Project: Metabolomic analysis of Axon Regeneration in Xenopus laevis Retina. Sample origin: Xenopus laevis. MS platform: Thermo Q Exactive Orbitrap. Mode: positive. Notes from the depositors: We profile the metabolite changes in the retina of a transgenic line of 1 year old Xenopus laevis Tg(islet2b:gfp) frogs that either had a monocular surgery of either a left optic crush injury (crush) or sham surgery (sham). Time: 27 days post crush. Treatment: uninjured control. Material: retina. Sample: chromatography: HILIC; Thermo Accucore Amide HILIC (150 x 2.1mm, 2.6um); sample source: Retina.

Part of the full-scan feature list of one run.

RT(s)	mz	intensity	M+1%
101	193.1811	1.4e5	-
101	556.4410	1.4e5	35
101	186.1850	1.4e5	-
101	786.4750	1.4e5	54
101	71.0821	1.4e5	-
101	600.4669	1.4e5	-
101	729.4174	1.4e5	-
101	752.5142	1.3e5	56
101	499.2214	1.3e5	-
101	296.2426	1.3e5	-
101	462.2410	1.3e5	-
101	202.1799	1.3e5	-
101	633.2965	1.3e5	-
101	473.3443	1.3e5	-
101	528.4097	1.3e5	-
101	525.2871	1.3e5	-
101	164.0400	1.3e5	-
101	122.0966	1.2e5	-
101	200.2370	1.2e5	-
101	449.3477	1.2e5	-
101	460.3106	1.2e5	-
101	200.2007	1.2e5	-
101	141.1021	1.2e5	-
101	140.0681	1.2e5	-
101	166.0861	1.2e5	-
101	280.2995	1.1e5	-
101	231.1269	1.1e5	-
101	472.3624	1.1e5	-
101	659.3518	1.1e5	-
101	405.2603	1.1e5	-
104	324.1503	1.6e6	22
104	146.1173	1.6e6	-
104	81.0452	8.4e5	5
104	95.0607	7.2e5	-
104	123.0553	4.1e5	-
104	79.9902	3.6e5	-
104	75.1003	3.4e5	-
104	328.1380	2.7e5	-
104	82.0530	2.7e5	-
104	97.0400	2.4e5	-
104	308.2424	2.0e5	-
104	222.1695	1.8e5	-
104	250.2007	1.6e5	-
104	334.1583	1.6e5	-
104	215.1250	1.5e5	-
104	173.0782	1.5e5	-
104	138.0660	1.4e5	-
104	252.1437	1.3e5	-
110	144.9819	1.0e6	-
110	608.3835	7.3e5	37
110	433.2826	7.1e5	-
110	146.9800	5.1e5	-
110	173.0781	3.9e5	-
110	655.3997	3.7e5	-
110	215.1249	3.6e5	-
110	122.0812	3.2e5	-
110	416.2842	3.1e5	-
110	114.0663	2.1e5	-
110	796.5401	2.0e5	-
110	474.2904	2.0e5	-
110	122.0964	1.9e5	-
110	124.0868	1.7e5	-
110	144.1380	1.7e5	-
110	156.0418	1.7e5	-
110	460.3103	1.6e5	-
110	210.1331	1.6e5	-
110	90.9770	1.4e5	-
110	569.3442	1.3e5	-
110	548.3627	1.3e5	-
110	168.1227	1.3e5	-
110	140.0679	1.3e5	-
110	141.1020	1.2e5	-
110	474.2683	1.2e5	-
110	701.4226	1.2e5	-
113	522.3180	1.6e6	26
113	620.4353	1.5e6	29
113	610.3702	1.5e6	36
113	195.1223	1.5e6	-
113	328.2321	1.5e6	15
113	337.1454	1.4e6	29
113	239.1483	1.4e6	12
113	349.1823	1.4e6	15
113	100.1123	1.4e6	-
113	478.2919	1.3e6	26
113	271.2737	1.3e6	13
113	141.1384	1.3e6	-
113	314.3044	1.3e6	24
113	198.0973	1.2e6	-
113	654.3962	1.2e6	-
113	444.3308	1.2e6	26
113	318.2783	1.1e6	18
113	299.3050	1.1e6	24
113	313.3203	1.1e6	22
113	393.2083	1.1e6	-
113	365.1563	1.1e6	-
113	277.1133	1.0e6	23
113	285.2893	1.0e6	17
113	273.1664	1.0e6	-
113	326.3773	9.9e5	29
113	118.1226	9.7e5	-
113	308.2422	9.5e5	18
113	196.2056	9.3e5	15
113	118.0863	9.2e5	-
113	321.1301	9.1e5	-
113	664.4613	9.0e5	38
113	139.1227	9.0e5	-
113	277.1042	9.0e5	-
113	409.1824	8.7e5	-
113	312.2888	8.5e5	21
113	82.0530	8.3e5	-
113	270.2785	8.3e5	-
113	698.4223	8.2e5	47
113	258.2785	8.2e5	20
113	268.2111	8.2e5	-
113	348.3252	8.1e5	27
113	132.1017	8.1e5	-
113	182.1900	7.8e5	-
113	130.1589	7.8e5	-
113	453.2085	7.7e5	-
113	493.3123	7.7e5	-
113	285.3273	7.3e5	-
113	481.2607	7.2e5	-
113	460.2681	7.2e5	40
113	604.3523	7.0e5	34
113	462.2408	6.9e5	27
113	296.2940	6.9e5	-
113	251.1846	6.9e5	-
113	111.0918	6.8e5	-
113	708.4875	6.7e5	44
113	597.3383	6.7e5	-
113	368.4241	6.6e5	23
113	631.2991	6.4e5	-
113	483.1641	6.4e5	-
113	641.3646	6.3e5	-
113	437.2346	6.2e5	-
113	242.2836	6.2e5	-
113	648.3784	6.2e5	-
113	400.3048	6.2e5	-
113	541.2606	6.1e5	-
113	197.1281	6.0e5	-
113	587.2732	6.0e5	-
113	366.2911	5.9e5	29
113	497.2346	5.9e5	-
113	97.0763	5.8e5	-
113	116.1070	5.8e5	-
113	393.2849	5.8e5	-
113	434.2657	5.7e5	-
113	371.0912	5.7e5	-
113	338.2599	5.6e5	31
113	270.3147	5.6e5	-
113	153.1383	5.5e5	-
113	372.2582	5.4e5	-
113	742.4486	5.4e5	-
113	132.0030	5.3e5	-
113	114.1278	5.3e5	-
113	495.0893	5.2e5	-
113	195.1488	5.2e5	-
113	331.2082	5.1e5	-
113	277.0770	5.1e5	-
113	675.3254	5.1e5	-
113	560.3263	5.1e5	-
113	553.3123	5.0e5	-
113	472.3620	4.9e5	-
113	421.3163	4.9e5	-
113	160.1329	4.8e5	-
113	557.1782	4.7e5	-
113	449.2860	4.6e5	-
113	416.2269	4.5e5	-
113	387.0861	4.5e5	-
113	537.3383	4.4e5	36
113	438.3779	4.4e5	-
113	526.4303	4.2e5	-
113	312.3617	4.2e5	-
113	330.3146	4.1e5	-
113	334.2862	4.1e5	-
113	525.2868	4.0e5	-
113	322.1345	4.0e5	-
113	656.3924	4.0e5	-
113	342.3358	4.0e5	-
113	527.2734	3.9e5	32
113	71.0820	3.9e5	-
113	374.3407	3.8e5	-
113	468.4398	3.7e5	-
113	543.2474	3.7e5	-
113	509.2862	3.7e5	-
113	296.2424	3.6e5	-
113	685.3908	3.6e5	-
113	127.1229	3.6e5	-
113	462.2968	3.5e5	-
113	252.1435	3.5e5	-
113	571.2995	3.5e5	-
113	752.5136	3.5e5	47
113	405.0523	3.5e5	-
113	179.0634	3.4e5	-
113	482.4039	3.4e5	-
113	233.0780	3.4e5	-
113	516.3007	3.3e5	-
113	394.3518	3.3e5	-
113	336.3098	3.3e5	-
113	283.1744	3.3e5	-
113	121.9744	3.2e5	-
113	228.2317	3.2e5	-
113	342.1010	3.2e5	-
113	302.2837	3.1e5	-
113	272.2940	3.1e5	-
113	483.2473	3.1e5	-
113	786.4745	3.1e5	63
113	173.1070	3.0e5	-
113	158.1536	3.0e5	-
113	254.2836	2.8e5	-
113	570.4563	2.8e5	-
113	719.3516	2.8e5	-
113	424.3622	2.7e5	-
113	506.3236	2.7e5	-
113	203.1750	2.6e5	-
113	119.1179	2.6e5	-
113	159.1125	2.6e5	-
113	155.1442	2.6e5	-
113	230.2472	2.6e5	-
113	217.0772	2.6e5	-
113	336.2733	2.6e5	-
113	326.2528	2.6e5	-
113	443.3334	2.5e5	-
113	129.1385	2.5e5	-
113	398.2405	2.5e5	-
113	358.2579	2.4e5	-
113	614.4823	2.4e5	-
113	692.4044	2.4e5	-
113	280.1901	2.4e5	-
113	452.3204	2.4e5	-
113	316.3202	2.4e5	-
113	313.1976	2.4e5	-
113	468.3885	2.4e5	-
113	536.3639	2.4e5	-
113	301.0743	2.3e5	-
113	449.3476	2.3e5	-
113	498.3988	2.3e5	-
113	428.3358	2.3e5	-
113	322.2945	2.3e5	-
113	188.1641	2.3e5	-
113	436.2628	2.2e5	-
113	440.3566	2.2e5	-
113	200.2367	2.2e5	-
113	129.1021	2.2e5	-
113	550.3494	2.2e5	-
113	469.4433	2.2e5	-
113	295.0876	2.2e5	-
113	512.4151	2.2e5	-
113	652.4096	2.1e5	-
113	516.3883	2.1e5	-
113	172.1692	2.1e5	-
113	410.3467	2.1e5	-
113	328.3200	2.1e5	-
113	391.1922	2.0e5	-
113	242.2471	2.0e5	-
113	439.2211	2.0e5	-
113	286.3097	2.0e5	-
113	556.4406	2.0e5	-
113	81.9883	2.0e5	-
113	499.2210	2.0e5	-
113	155.1175	2.0e5	-
113	744.4440	2.0e5	-
113	729.4168	2.0e5	-
113	299.1208	1.9e5	-
113	368.3513	1.9e5	-
113	396.3311	1.9e5	-
113	272.2577	1.9e5	-
113	219.0946	1.8e5	-
113	399.2496	1.8e5	-
113	366.3205	1.8e5	-
113	362.3044	1.8e5	-
113	411.1611	1.8e5	-
113	314.2163	1.8e5	-
113	340.3567	1.8e5	-
113	165.1383	1.8e5	-
113	429.3176	1.8e5	-
113	484.3833	1.7e5	-
113	405.2602	1.7e5	-
113	306.2054	1.7e5	-
113	286.2733	1.7e5	-
113	425.2860	1.7e5	-
113	602.2356	1.7e5	-
113	342.2114	1.7e5	-
113	572.4352	1.6e5	-
113	174.1849	1.6e5	-
113	155.1540	1.6e5	-
113	504.3366	1.6e5	-
113	186.1848	1.5e5	-
113	91.0540	1.5e5	-
113	609.3075	1.5e5	-
113	528.4093	1.5e5	-
113	460.2528	1.4e5	-
113	361.1452	1.4e5	-
113	600.4663	1.4e5	-
113	408.3672	1.4e5	-
113	108.0809	1.4e5	-
113	200.2005	1.4e5	-
113	454.3728	1.3e5	-
113	280.2993	1.2e5	-
113	546.3984	1.2e5	-
113	327.2996	1.2e5	-
113	116.1434	1.2e5	-
113	560.4138	1.2e5	-
117	217.1043	1.6e6	-
117	228.2681	1.5e6	14
117	564.3576	1.5e6	-
117	532.3830	1.5e6	-
117	346.3096	1.4e6	24
117	87.1002	1.4e6	-
117	566.3441	1.3e6	25
117	100.1123	1.3e6	-
117	576.4092	1.2e6	38
117	349.1824	1.2e6	-
117	610.3703	1.1e6	28
117	313.3205	1.1e6	-
117	314.3045	1.1e6	-
117	620.4353	1.1e6	30
117	318.2785	1.0e6	18
117	330.2266	1.0e6	15
117	141.1383	9.6e5	-
117	654.3964	9.6e5	42
117	118.0863	9.4e5	-
117	299.3049	9.0e5	-
117	273.1666	9.0e5	-
117	239.1483	8.9e5	-
117	337.1455	8.7e5	20
117	393.2085	8.7e5	-
117	326.3773	8.6e5	33
117	139.1227	8.6e5	-
117	522.3178	8.5e5	37
117	118.1227	8.5e5	-
117	365.1564	8.4e5	21
117	409.1825	8.2e5	-
117	478.2917	7.8e5	-
117	440.4086	7.8e5	-
117	285.2893	7.7e5	20
117	277.1134	7.6e5	-
117	321.1302	7.6e5	-
117	641.3649	7.6e5	-
117	328.2320	7.6e5	-
117	348.3252	7.4e5	-
117	453.2086	7.4e5	-
117	698.4225	7.2e5	-
117	597.3386	7.0e5	-
117	664.4612	6.9e5	-
117	462.2408	6.9e5	27
117	497.2348	6.7e5	-
117	132.0031	6.5e5	-
117	541.2608	6.5e5	-
117	270.2786	6.5e5	-
117	196.2056	6.4e5	-
117	631.2996	6.4e5	-
117	296.2941	6.0e5	-
117	366.2912	6.0e5	-
117	437.2347	6.0e5	-
117	277.1043	5.8e5	-
117	708.4876	5.7e5	-
117	648.3785	5.6e5	37
117	242.2837	5.4e5	-
117	116.1071	5.4e5	-
117	153.1384	5.2e5	-
117	553.3125	5.2e5	-
117	675.3258	5.2e5	-
117	585.2870	5.1e5	-
117	371.0914	4.9e5	-
117	587.2734	4.9e5	-
117	493.3124	4.8e5	-
117	495.0893	4.7e5	-
117	742.4485	4.6e5	46
117	270.3148	4.5e5	-
117	338.2600	4.3e5	-
117	331.2083	4.2e5	-
117	537.3388	4.2e5	-
117	685.3909	4.2e5	-
117	342.3359	4.1e5	-
117	387.0861	4.0e5	32
117	279.0836	4.0e5	-
117	195.1488	4.0e5	-
117	374.3407	3.9e5	-
117	604.3521	3.9e5	-
117	148.0964	3.8e5	-
117	719.3515	3.5e5	-
117	74.0960	3.5e5	-
117	581.3647	3.5e5	-
117	158.1537	3.5e5	-
117	511.0842	3.4e5	-
117	302.2836	3.4e5	-
117	786.4749	3.4e5	-
117	525.2869	3.4e5	-
117	252.1435	3.3e5	-
117	91.0545	3.2e5	-
117	480.2889	3.2e5	-
117	372.2582	3.1e5	-
117	509.2863	3.1e5	-
117	71.0821	3.1e5	-
117	543.2472	3.0e5	-
117	526.4302	3.0e5	-
117	472.3619	3.0e5	-
117	625.3908	2.9e5	-
117	468.4401	2.9e5	-
